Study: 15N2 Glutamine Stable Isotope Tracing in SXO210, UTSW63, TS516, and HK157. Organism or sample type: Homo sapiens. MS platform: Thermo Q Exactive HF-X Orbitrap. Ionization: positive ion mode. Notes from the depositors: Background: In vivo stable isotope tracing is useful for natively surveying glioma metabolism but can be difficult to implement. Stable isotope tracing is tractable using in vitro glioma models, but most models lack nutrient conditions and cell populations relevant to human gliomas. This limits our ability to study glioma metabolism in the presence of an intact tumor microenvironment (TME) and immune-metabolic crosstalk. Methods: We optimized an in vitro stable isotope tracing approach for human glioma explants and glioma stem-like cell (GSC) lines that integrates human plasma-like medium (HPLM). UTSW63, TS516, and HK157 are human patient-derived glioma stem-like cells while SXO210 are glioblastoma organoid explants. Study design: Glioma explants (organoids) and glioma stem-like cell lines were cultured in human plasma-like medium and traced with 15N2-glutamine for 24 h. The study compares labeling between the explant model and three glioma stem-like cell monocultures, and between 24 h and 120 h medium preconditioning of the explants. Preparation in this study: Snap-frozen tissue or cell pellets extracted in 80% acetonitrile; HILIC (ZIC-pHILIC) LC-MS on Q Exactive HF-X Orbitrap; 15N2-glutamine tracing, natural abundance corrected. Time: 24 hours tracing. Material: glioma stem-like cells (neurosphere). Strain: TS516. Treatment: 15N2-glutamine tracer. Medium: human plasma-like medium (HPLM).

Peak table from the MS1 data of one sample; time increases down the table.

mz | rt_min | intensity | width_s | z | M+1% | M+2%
121.101 | 10.79 | 2.4e4 | 29 | - | - | -
139.987 | 10.79 | 2.3e4 | 53 | - | - | -
342.854 | 10.79 | 2.2e4 | 12 | - | - | -
72.081 | 10.81 | 9.6e4 | 34 | - | - | -
506.943 | 10.81 | 5.6e4 | 13 | - | - | -
507.953 | 10.81 | 3.7e4 | 11 | - | - | -
82.945 | 10.81 | 3.6e4 | 19 | - | - | -
276.194 | 10.81 | 2.2e4 | 13 | - | - | -
387.969 | 10.81 | 2.2e4 | 9 | - | - | -
115.094 | 10.83 | 4.0e4 | 22 | - | - | -
547.968 | 10.83 | 2.6e4 | 14 | - | - | -
548.967 | 10.83 | 2.2e4 | 11 | - | - | -
89.086 | 10.83 | 2.2e4 | 41 | - | - | -
78.955 | 10.85 | 3.3e5 | 109 | - | - | -
485.970 | 10.85 | 7.6e4 | 13 | - | - | -
528.924 | 10.85 | 2.6e4 | 14 | - | - | -
314.963 | 10.85 | 2.4e4 | 6 | - | - | -
484.973 | 10.87 | 1.5e5 | 16 | - | - | -
260.906 | 10.87 | 3.5e4 | 39 | - | - | -
252.048 | 10.87 | 3.4e4 | 8 | - | - | -
131.120 | 10.87 | 3.0e4 | 9 | - | - | -
193.133 | 10.87 | 2.4e4 | 25 | - | - | -
522.930 | 10.87 | 2.4e4 | 13 | - | - | -
118.088 | 10.87 | 2.3e4 | 12 | - | - | -
172.096 | 10.87 | 2.2e4 | 26 | - | - | -
506.956 | 10.89 | 4.9e4 | 18 | - | - | -
200.893 | 10.89 | 4.4e4 | 63 | - | - | -
486.967 | 10.89 | 3.7e4 | 12 | - | - | -
502.000 | 10.89 | 3.1e4 | 13 | - | - | -
412.887 | 10.89 | 2.6e4 | 70 | - | - | -
131.090 | 10.89 | 2.3e4 | 12 | - | - | -
200.967 | 10.89 | 2.2e4 | 28 | - | - | -
219.026 | 10.91 | 2.9e4 | 25 | - | - | -
258.021 | 10.91 | 2.6e4 | 12 | - | - | -
360.864 | 10.91 | 2.6e4 | 25 | - | - | -
344.891 | 10.91 | 2.3e4 | 29 | - | - | -
396.914 | 10.91 | 2.3e4 | 15 | - | - | -
392.872 | 10.91 | 2.1e4 | 12 | - | - | -
236.898 | 10.93 | 3.4e4 | 52 | - | - | -
528.937 | 10.93 | 2.4e4 | 20 | - | - | -
290.883 | 10.93 | 2.4e4 | 66 | - | - | -
381.077 | 10.95 | 2.2e4 | 23 | - | - | -
466.139 | 10.95 | 2.1e4 | 6 | - | - | -
80.948 | 10.97 | 8.9e4 | 58 | - | - | -
72.081 | 10.97 | 3.7e4 | 26 | - | - | -
376.898 | 10.97 | 2.7e4 | 14 | - | - | -
96.927 | 10.97 | 2.7e4 | 25 | - | - | -
184.919 | 10.98 | 6.9e4 | 66 | - | - | -
258.979 | 10.98 | 4.6e4 | 8 | - | - | -
105.042 | 10.98 | 4.3e4 | 15 | - | - | -
132.084 | 10.98 | 2.3e4 | 42 | - | - | -
236.997 | 11.00 | 1.4e5 | 13 | - | - | -
483.990 | 11.00 | 3.3e4 | 14 | - | - | -
158.012 | 11.00 | 2.6e4 | 28 | - | - | -
290.926 | 11.00 | 2.5e4 | 9 | - | - | -
252.971 | 11.02 | 1.1e5 | 12 | - | - | -
122.056 | 11.02 | 6.1e4 | 28 | - | - | -
146.925 | 11.02 | 5.0e4 | 48 | - | - | -
171.131 | 11.02 | 2.3e4 | 35 | - | - | -
297.005 | 11.02 | 2.2e4 | 6 | - | - | -
167.079 | 11.02 | 2.2e4 | 14 | - | - | -
274.953 | 11.04 | 5.3e4 | 13 | - | - | -
484.986 | 11.04 | 2.4e4 | 20 | - | - | -
122.073 | 11.04 | 2.3e4 | 65 | - | - | -
357.007 | 11.06 | 2.7e4 | 12 | - | - | -
94.045 | 11.06 | 2.5e4 | 19 | - | - | -
215.015 | 11.06 | 2.5e4 | 15 | - | - | -
202.885 | 11.08 | 3.1e4 | 36 | - | - | -
268.131 | 11.08 | 2.3e4 | 13 | - | - | -
139.050 | 11.08 | 2.3e4 | 23 | - | - | -
454.867 | 11.08 | 2.2e4 | 18 | - | - | -
268.945 | 11.08 | 2.2e4 | 11 | - | - | -
151.115 | 11.08 | 2.2e4 | 22 | - | - | -
199.998 | 11.10 | 5.4e4 | 89 | - | - | -
278.902 | 11.10 | 4.9e4 | 74 | - | - | -
392.872 | 11.10 | 2.6e4 | 9 | - | - | -
194.102 | 11.10 | 2.5e4 | 82 | - | - | -
116.107 | 11.10 | 2.1e4 | 23 | - | - | -
136.021 | 11.12 | 1.0e5 | 209 | - | - | -
446.082 | 11.12 | 5.7e4 | 7 | - | - | -
164.128 | 11.12 | 2.8e4 | 19 | - | - | -
376.992 | 11.12 | 2.2e4 | 29 | - | - | -
147.076 | 11.12 | 2.2e4 | 8 | - | - | -
518.898 | 11.12 | 2.2e4 | 6 | - | - | -
424.100 | 11.14 | 1.4e5 | 9 | - | - | -
224.839 | 11.16 | 2.9e4 | 11 | - | - | -
372.070 | 11.20 | 3.1e4 | 8 | - | - | -
284.847 | 11.20 | 2.8e4 | 11 | - | - | -
283.848 | 11.20 | 2.2e4 | 16 | - | - | -
316.948 | 11.20 | 2.2e4 | 6 | - | - | -
302.822 | 11.22 | 3.8e4 | 11 | - | - | -
315.066 | 11.22 | 3.0e4 | 52 | - | - | -
224.062 | 11.22 | 2.2e4 | 39 | - | - | -
94.929 | 11.24 | 1.6e5 | 138 | - | - | -
286.848 | 11.24 | 3.5e4 | 8 | - | - | -
77.071 | 11.24 | 3.2e4 | 29 | - | - | -
240.093 | 11.24 | 2.3e4 | 15 | - | - | -
143.106 | 11.24 | 2.2e4 | 25 | - | - | -
281.050 | 11.26 | 2.3e4 | 8 | - | - | -
202.068 | 11.26 | 2.2e4 | 36 | - | - | -
202.885 | 11.28 | 2.9e4 | 25 | - | - | -
299.822 | 11.28 | 2.3e4 | 11 | - | - | -
300.821 | 11.28 | 2.2e4 | 11 | - | - | -
296.823 | 11.28 | 2.2e4 | 12 | - | - | -
296.101 | 11.30 | 2.3e4 | 34 | - | - | -
118.088 | 11.30 | 2.3e4 | 8 | - | - | -
420.830 | 11.32 | 2.2e4 | 20 | - | - | -
118.110 | 11.32 | 2.2e4 | 21 | - | - | -
526.811 | 11.32 | 2.2e4 | 5 | - | - | -
156.980 | 11.34 | 4.8e4 | 43 | - | - | -
149.044 | 11.36 | 2.8e4 | 75 | - | - | -
156.990 | 11.36 | 2.3e4 | 41 | - | - | -
224.836 | 11.38 | 5.3e4 | 25 | - | - | -
390.981 | 11.38 | 4.1e4 | 15 | - | - | -
208.934 | 11.38 | 3.5e4 | 29 | - | - | -
370.120 | 11.40 | 2.4e4 | 34 | - | - | -
388.225 | 11.40 | 2.3e4 | 40 | - | - | -
239.113 | 11.42 | 3.6e4 | 22 | - | - | -
178.035 | 11.42 | 2.4e4 | 40 | - | - | -
298.186 | 11.43 | 1.9e5 | 21 | - | - | -
382.043 | 11.43 | 6.8e4 | 184 | - | - | -
129.102 | 11.43 | 2.7e4 | 12 | - | - | -
282.838 | 11.43 | 2.2e4 | 11 | - | - | -
372.070 | 11.45 | 3.4e4 | 9 | - | - | -
158.165 | 11.45 | 2.4e4 | 25 | - | - | -
404.175 | 11.45 | 2.3e4 | 28 | - | - | -
356.068 | 11.45 | 2.1e4 | 22 | - | - | -
151.096 | 11.45 | 2.1e4 | 23 | - | - | -
464.079 | 11.47 | 7.1e4 | 11 | - | - | -
96.927 | 11.47 | 2.4e4 | 37 | - | - | -
209.012 | 11.47 | 2.4e4 | 64 | - | - | -
320.872 | 11.49 | 6.1e4 | 83 | - | - | -
190.162 | 11.49 | 3.9e4 | 7 | - | - | -
486.061 | 11.49 | 2.3e4 | 9 | - | - | -
523.996 | 11.51 | 7.3e4 | 20 | - | - | -
250.891 | 11.51 | 5.1e4 | 97 | - | - | -
168.945 | 11.51 | 4.0e4 | 11 | - | - | -
185.128 | 11.51 | 2.7e4 | 26 | - | - | -
306.857 | 11.51 | 2.4e4 | 30 | - | - | -
204.097 | 11.51 | 2.2e4 | 15 | - | - | -
357.980 | 11.51 | 2.1e4 | 16 | - | - | -
189.159 | 11.55 | 3.0e5 | 15 | - | - | -
72.044 | 11.55 | 3.1e4 | 70 | - | - | -
316.948 | 11.55 | 3.1e4 | 14 | - | - | -
316.954 | 11.55 | 2.6e4 | 8 | - | - | -
276.195 | 11.55 | 2.6e4 | 18 | - | - | -
339.037 | 11.55 | 2.3e4 | 16 | - | - | -
524.993 | 11.57 | 6.3e4 | 18 | - | - | -
369.248 | 11.57 | 3.4e4 | 21 | - | - | -
164.091 | 11.57 | 3.0e4 | 35 | - | - | -
619.991 | 11.57 | 2.7e4 | 8 | - | - | -
545.977 | 11.57 | 2.4e4 | 13 | - | - | -
315.078 | 11.59 | 6.8e4 | 19 | - | - | -
84.081 | 11.59 | 4.8e4 | 36 | - | - | -
376.898 | 11.59 | 3.3e4 | 27 | - | - | -
357.248 | 11.59 | 2.9e4 | 13 | - | - | -
97.028 | 11.61 | 1.2e5 | 9 | - | - | -
198.000 | 11.61 | 8.0e4 | 57 | - | - | -
625.999 | 11.61 | 3.7e4 | 12 | - | - | -
646.984 | 11.61 | 3.2e4 | 11 | - | - | -
432.084 | 11.61 | 2.7e4 | 48 | - | - | -
319.876 | 11.61 | 2.2e4 | 23 | - | - | -
405.007 | 11.63 | 2.7e5 | 13 | - | - | -
603.021 | 11.63 | 9.8e4 | 13 | 1 | 45 | 39
618.994 | 11.63 | 4.2e4 | 13 | - | - | -
426.989 | 11.63 | 3.7e4 | 12 | - | - | -
662.958 | 11.63 | 3.0e4 | 11 | - | - | -
175.118 | 11.63 | 2.8e4 | 59 | - | - | -
422.034 | 11.63 | 2.3e4 | 9 | - | - | -
406.004 | 11.65 | 1.1e5 | 13 | - | - | -
234.917 | 11.65 | 2.6e4 | 70 | - | - | -
230.915 | 11.65 | 2.6e4 | 42 | - | - | -
139.050 | 11.65 | 2.4e4 | 55 | - | - | -
625.002 | 11.67 | 7.6e4 | 13 | - | - | -
640.976 | 11.67 | 5.4e4 | 12 | 1 | 55 | -
407.001 | 11.67 | 4.9e4 | 12 | - | - | -
598.065 | 11.67 | 4.0e4 | 13 | - | - | -
149.059 | 11.67 | 2.6e4 | 42 | - | - | -
449.112 | 11.67 | 2.5e4 | 64 | - | - | -
122.088 | 11.69 | 3.2e4 | 18 | - | - | -
262.976 | 11.69 | 2.2e4 | 22 | - | - | -
341.002 | 11.71 | 7.2e4 | 9 | - | - | -
117.102 | 11.71 | 5.8e4 | 57 | - | - | -
362.984 | 11.71 | 3.9e4 | 8 | - | - | -
149.044 | 11.71 | 2.9e4 | 32 | - | - | -
76.075 | 11.71 | 2.7e4 | 29 | - | - | -
195.122 | 11.71 | 2.6e4 | 13 | - | - | -
240.093 | 11.71 | 2.5e4 | 40 | - | - | -
542.814 | 11.71 | 2.3e4 | 18 | - | - | -
167.048 | 11.71 | 2.3e4 | 20 | - | - | -
166.051 | 11.71 | 2.3e4 | 19 | - | - | -
331.943 | 11.71 | 2.3e4 | 22 | - | - | -
335.014 | 11.71 | 2.1e4 | 43 | - | - | -
244.932 | 11.73 | 3.8e4 | 11 | - | - | -
122.073 | 11.73 | 2.6e4 | 54 | - | - | -
250.037 | 11.75 | 2.9e4 | 25 | - | - | -
139.987 | 11.77 | 2.6e4 | 27 | - | - | -
171.131 | 11.77 | 2.2e4 | 22 | - | - | -
98.918 | 11.79 | 2.7e4 | 27 | - | - | -
158.165 | 11.79 | 2.4e4 | 13 | - | - | -
179.990 | 11.79 | 2.3e4 | 9 | - | - | -
266.864 | 11.81 | 4.1e4 | 48 | - | - | -
207.017 | 11.83 | 6.5e4 | 149 | - | - | -
386.152 | 11.83 | 2.6e4 | 14 | - | - | -
127.050 | 11.83 | 2.4e4 | 37 | - | - | -
107.966 | 11.83 | 2.1e4 | 20 | - | - | -
115.086 | 11.84 | 1.7e5 | 20 | - | - | -
90.074 | 11.84 | 5.4e4 | 29 | - | - | -
89.079 | 11.86 | 2.4e4 | 14 | - | - | -
122.078 | 11.88 | 6.2e4 | 15 | - | - | -
509.193 | 11.88 | 5.8e4 | 19 | - | - | -
151.115 | 11.88 | 2.9e4 | 20 | - | - | -
159.112 | 11.88 | 2.6e4 | 69 | - | - | -
85.076 | 11.88 | 2.5e4 | 15 | - | - | -
112.075 | 11.90 | 3.0e4 | 68 | - | - | -
365.206 | 11.90 | 2.6e4 | 30 | - | - | -
434.866 | 11.90 | 2.5e4 | 21 | - | - | -
268.131 | 11.90 | 2.4e4 | 15 | - | - | -
512.771 | 11.90 | 2.2e4 | 6 | - | - | -
488.215 | 11.92 | 4.6e4 | 8 | - | - | -
421.172 | 11.92 | 4.5e4 | 30 | - | - | -
134.094 | 11.92 | 3.2e4 | 26 | - | - | -
149.059 | 11.92 | 3.0e4 | 5 | - | - | -
454.867 | 11.92 | 2.8e4 | 43 | - | - | -
338.907 | 11.92 | 2.6e4 | 26 | - | - | -
206.066 | 11.92 | 2.3e4 | 13 | - | - | -
316.954 | 11.94 | 3.3e4 | 9 | - | - | -
252.971 | 11.94 | 3.2e4 | 16 | - | - | -
234.917 | 11.94 | 2.6e4 | 22 | - | - | -
337.933 | 11.94 | 2.2e4 | 41 | - | - | -
150.026 | 11.96 | 3.5e4 | 7 | - | - | -
276.194 | 11.96 | 2.7e4 | 11 | - | - | -
303.902 | 11.98 | 2.4e4 | 101 | - | - | -
245.070 | 11.98 | 2.3e4 | 20 | - | - | -
136.061 | 12.02 | 2.0e5 | 126 | - | - | -
487.211 | 12.02 | 1.8e5 | 23 | - | - | -
180.044 | 12.02 | 2.4e4 | 14 | - | - | -
134.081 | 12.02 | 2.3e4 | 20 | - | - | -
299.942 | 12.02 | 2.2e4 | 8 | - | - | -
214.983 | 12.04 | 4.0e4 | 22 | - | - | -
542.813 | 12.04 | 2.6e4 | 19 | - | - | -
668.813 | 12.06 | 2.9e4 | 76 | - | - | -
157.097 | 12.06 | 2.2e4 | 25 | - | - | -
107.966 | 12.10 | 2.2e4 | 12 | - | - | -
164.091 | 12.12 | 3.1e4 | 21 | - | - | -
526.811 | 12.14 | 2.7e4 | 44 | - | - | -
379.873 | 12.14 | 2.5e4 | 22 | - | - | -
143.106 | 12.14 | 2.2e4 | 15 | - | - | -
207.158 | 12.16 | 3.1e4 | 25 | - | - | -
315.066 | 12.16 | 2.5e4 | 29 | - | - | -
241.091 | 12.16 | 2.5e4 | 15 | - | - | -
290.883 | 12.16 | 2.5e4 | 13 | - | - | -
536.857 | 12.16 | 2.3e4 | 6 | - | - | -
418.891 | 12.16 | 2.3e4 | 14 | - | - | -
122.078 | 12.18 | 5.0e4 | 15 | - | - | -
448.119 | 12.18 | 4.4e4 | 11 | - | - | -
145.007 | 12.18 | 2.9e4 | 9 | - | - | -
159.112 | 12.20 | 2.7e4 | 22 | - | - | -
510.837 | 12.20 | 2.2e4 | 7 | - | - | -
224.836 | 12.22 | 6.0e4 | 32 | - | - | -
178.880 | 12.22 | 4.0e4 | 19 | - | - | -
240.883 | 12.22 | 3.1e4 | 15 | - | - | -
325.159 | 12.22 | 2.9e4 | 21 | - | - | -
104.107 | 12.22 | 2.7e4 | 36 | - | - | -
107.085 | 12.22 | 2.6e4 | 33 | - | - | -
216.836 | 12.23 | 3.1e4 | 19 | - | - | -
512.782 | 12.23 | 2.7e4 | 27 | - | - | -
496.808 | 12.23 | 2.6e4 | 13 | - | - | -
240.854 | 12.23 | 2.3e4 | 15 | - | - | -
89.107 | 12.25 | 2.8e4 | 74 | - | - | -
131.117 | 12.25 | 2.3e4 | 15 | - | - | -
167.106 | 12.25 | 2.3e4 | 18 | - | - | -
472.790 | 12.27 | 3.0e4 | 25 | - | - | -
118.065 | 12.27 | 3.0e4 | 46 | - | - | -
162.906 | 12.29 | 8.0e4 | 25 | - | - | -
456.817 | 12.29 | 3.1e4 | 27 | - | - | -
197.052 | 12.29 | 2.6e4 | 11 | - | - | -
222.984 | 12.29 | 2.3e4 | 20 | - | - | -
200.862 | 12.31 | 7.0e4 | 22 | - | - | -
262.110 | 12.31 | 4.2e4 | 9 | - | - | -
331.943 | 12.31 | 2.9e4 | 26 | - | - | -
139.050 | 12.31 | 2.9e4 | 6 | - | - | -
160.096 | 12.31 | 2.7e4 | 23 | - | - | -
355.943 | 12.31 | 2.3e4 | 7 | - | - | -
90.074 | 12.33 | 5.7e4 | 5 | - | - | -
294.876 | 12.33 | 3.3e4 | 22 | - | - | -
114.073 | 12.35 | 2.0e5 | 340 | - | - | -
109.101 | 12.35 | 4.1e4 | 7 | - | - | -
184.888 | 12.35 | 3.8e4 | 22 | - | - | -
158.081 | 12.35 | 2.5e4 | 9 | - | - | -
336.943 | 12.35 | 2.3e4 | 47 | - | - | -
89.079 | 12.35 | 2.2e4 | 12 | - | - | -
139.061 | 12.37 | 4.1e4 | 16 | - | - | -
194.997 | 12.37 | 2.6e4 | 35 | - | - | -
422.863 | 12.37 | 2.2e4 | 19 | - | - | -
355.010 | 12.39 | 3.1e4 | 40 | - | - | -
432.083 | 12.39 | 2.7e4 | 35 | - | - | -
224.907 | 12.39 | 2.5e4 | 16 | - | - | -
234.917 | 12.39 | 2.4e4 | 14 | - | - | -
118.068 | 12.41 | 3.9e4 | 15 | - | - | -
224.062 | 12.41 | 2.6e4 | 58 | - | - | -
438.883 | 12.41 | 2.4e4 | 8 | - | - | -
138.066 | 12.41 | 2.3e4 | 27 | - | - | -
134.117 | 12.45 | 2.4e4 | 14 | - | - | -
118.065 | 12.47 | 2.9e4 | 54 | - | - | -
454.867 | 12.47 | 2.9e4 | 39 | - | - | -
297.099 | 12.47 | 2.7e4 | 15 | - | - | -
123.080 | 12.47 | 2.5e4 | 11 | - | - | -
132.076 | 12.49 | 2.7e5 | 5 | - | - | -
96.927 | 12.49 | 2.8e4 | 21 | - | - | -
404.175 | 12.49 | 2.6e4 | 49 | - | - | -
542.814 | 12.49 | 2.6e4 | 9 | - | - | -
244.190 | 12.49 | 2.3e4 | 7 | - | - | -
296.101 | 12.51 | 2.8e4 | 62 | - | - | -
476.795 | 12.51 | 2.2e4 | 41 | - | - | -
470.841 | 12.53 | 3.0e4 | 6 | - | - | -
110.060 | 12.53 | 2.8e4 | 68 | - | - | -
370.120 | 12.53 | 2.5e4 | 48 | - | - | -
340.949 | 12.55 | 7.6e4 | 168 | - | - | -
316.954 | 12.55 | 3.9e4 | 9 | - | - | -
178.035 | 12.55 | 2.9e4 | 29 | - | - | -
365.206 | 12.55 | 2.9e4 | 72 | - | - | -
132.084 | 12.55 | 2.5e4 | 16 | - | - | -
222.984 | 12.55 | 2.3e4 | 6 | - | - | -
122.084 | 12.57 | 7.7e4 | 6 | - | - | -
151.115 | 12.57 | 2.7e4 | 14 | - | - | -
228.195 | 12.59 | 3.6e4 | 30 | - | - | -
412.887 | 12.59 | 3.3e4 | 27 | - | - | -
122.088 | 12.59 | 3.0e4 | 37 | - | - | -
236.997 | 12.59 | 2.5e4 | 41 | - | - | -
197.016 | 12.60 | 3.1e4 | 19 | - | - | -
383.216 | 12.60 | 3.0e4 | 23 | - | - | -
224.907 | 12.60 | 2.8e4 | 21 | - | - | -
196.877 | 12.60 | 2.8e4 | 20 | - | - | -
240.994 | 12.60 | 2.5e4 | 20 | - | - | -
108.044 | 12.60 | 2.2e4 | 21 | - | - | -
158.165 | 12.62 | 2.8e4 | 40 | - | - | -
438.883 | 12.62 | 2.6e4 | 28 | - | - | -
112.112 | 12.64 | 2.9e4 | 32 | - | - | -
588.799 | 12.64 | 2.7e4 | 28 | - | - | -
294.917 | 12.64 | 2.6e4 | 6 | - | - | -
110.071 | 12.64 | 2.3e4 | 28 | - | - | -
162.034 | 12.66 | 3.5e5 | 53 | - | - | -
526.811 | 12.66 | 3.5e4 | 11 | - | - | -
314.145 | 12.66 | 3.4e4 | 25 | - | - | -
178.986 | 12.66 | 2.8e4 | 23 | - | - | -
200.967 | 12.66 | 2.8e4 | 13 | - | - | -
156.990 | 12.66 | 2.2e4 | 36 | - | - | -
313.112 | 12.66 | 2.1e4 | 18 | - | - | -
245.070 | 12.68 | 3.4e4 | 50 | - | - | -
130.061 | 12.68 | 3.4e4 | 51 | - | - | -
331.943 | 12.68 | 3.1e4 | 6 | - | - | -
168.945 | 12.68 | 3.1e4 | 41 | - | - | -
265.007 | 12.68 | 2.9e4 | 23 | - | - | -
85.051 | 12.68 | 2.7e4 | 13 | - | - | -
195.087 | 12.68 | 2.4e4 | 27 | - | - | -
72.044 | 12.70 | 3.8e4 | 13 | - | - | -
234.917 | 12.70 | 2.2e4 | 11 | - | - | -
355.943 | 12.70 | 2.1e4 | 7 | - | - | -
246.180 | 12.72 | 2.0e5 | 21 | - | - | -
124.085 | 12.74 | 3.6e4 | 21 | - | - | -
122.073 | 12.74 | 3.0e4 | 36 | - | - | -
124.058 | 12.74 | 2.3e4 | 23 | - | - | -
276.961 | 12.76 | 6.8e4 | 53 | - | - | -
300.859 | 12.76 | 2.8e4 | 150 | - | - | -
372.070 | 12.76 | 2.6e4 | 49 | - | - | -
224.834 | 12.78 | 6.4e4 | 13 | - | - | -
251.053 | 12.78 | 3.9e4 | 47 | - | - | -
112.075 | 12.78 | 3.6e4 | 33 | - | - | -
523.941 | 12.78 | 3.6e4 | 8 | - | - | -
149.045 | 12.78 | 3.5e4 | 13 | - | - | -
180.086 | 12.78 | 3.4e4 | 27 | - | - | -
552.832 | 12.78 | 3.1e4 | 41 | - | - | -
248.034 | 12.80 | 8.6e4 | 23 | - | - | -
367.036 | 12.80 | 3.6e4 | 12 | - | - | -
419.968 | 12.80 | 3.2e4 | 9 | - | - | -
143.106 | 12.80 | 2.9e4 | 21 | - | - | -
346.046 | 12.80 | 2.3e4 | 11 | - | - | -
366.039 | 12.82 | 2.4e5 | 11 | - | - | -
189.073 | 12.82 | 1.5e5 | 240 | - | - | -
304.065 | 12.82 | 1.4e5 | 11 | - | - | -
315.078 | 12.82 | 1.1e5 | 12 | - | - | -
194.044 | 12.82 | 9.6e4 | 9 | - | - | -
403.995 | 12.82 | 7.7e4 | 12 | - | - | -
114.055 | 12.82 | 5.5e4 | 23 | - | - | -
200.058 | 12.82 | 5.4e4 | 23 | - | - | -
479.977 | 12.82 | 4.2e4 | 9 | - | - | -
252.048 | 12.82 | 4.1e4 | 8 | - | - | -
305.062 | 12.82 | 4.0e4 | 8 | - | - | -
485.986 | 12.82 | 4.0e4 | 8 | - | - | -
406.054 | 12.82 | 3.3e4 | 7 | - | - | -
235.079 | 12.82 | 3.1e4 | 23 | - | - | -
171.131 | 12.82 | 2.4e4 | 15 | - | - | -
441.950 | 12.82 | 2.4e4 | 8 | - | - | -
80.954 | 12.82 | 2.2e4 | 58 | - | - | -
323.073 | 12.84 | 2.1e5 | 11 | 1 | 11 | -
345.054 | 12.84 | 2.0e5 | 9 | - | - | -
210.079 | 12.84 | 1.7e5 | 161 | - | - | -
382.013 | 12.84 | 1.5e5 | 11 | - | - | -
464.003 | 12.84 | 9.7e4 | 9 | - | - | -
